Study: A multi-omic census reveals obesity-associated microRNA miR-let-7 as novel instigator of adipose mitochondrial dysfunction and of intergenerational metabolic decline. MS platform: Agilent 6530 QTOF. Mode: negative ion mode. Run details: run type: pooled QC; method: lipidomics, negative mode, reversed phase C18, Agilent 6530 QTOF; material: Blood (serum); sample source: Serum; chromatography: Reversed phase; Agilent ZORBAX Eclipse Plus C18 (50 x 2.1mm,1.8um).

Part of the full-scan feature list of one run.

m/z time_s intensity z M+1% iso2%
219.006 559 9.4e2 - - -
642.991 559 7.6e2 - - -
403.122 559 7.1e2 - - -
383.177 559 6.7e2 - - -
684.986 559 5.9e2 - - -
359.188 559 4.0e2 - - -
269.088 559 1.2e3 - - -
364.976 559 6.4e2 - - -
687.006 559 6.3e2 - - -
137.031 559 5.8e2 - - -
499.028 559 5.8e2 - - -
915.007 559 5.6e2 - - -
396.981 559 4.9e2 - - -
792.991 559 4.6e2 - - -
430.159 559 4.6e2 - - -
156.029 559 4.3e2 - - -
347.149 559 4.2e2 - - -
888.994 559 4.1e2 - - -
401.133 559 7.0e2 - - -
608.997 559 6.3e2 - - -
471.027 559 6.2e2 - - -
483.143 559 5.8e2 - - -
688.997 559 5.2e2 - - -
169.058 559 4.9e2 - - -
129.974 559 4.0e2 - - -
560.994 561 7.1e2 - - -
833.006 561 6.7e2 - - -
138.018 561 6.2e2 - - -
663.006 561 6.1e2 - - -
792.851 561 4.8e2 - - -
61.019 561 4.1e2 - - -
378.099 561 3.9e2 - - -
415.304 562 6.7e2 - - -
422.995 562 5.6e2 - - -
472.005 562 5.5e2 - - -
220.997 562 9.5e2 - - -
223.181 562 7.8e2 - - -
441.006 562 7.4e2 - - -
465.009 562 4.8e2 - - -
456.020 562 4.1e2 - - -
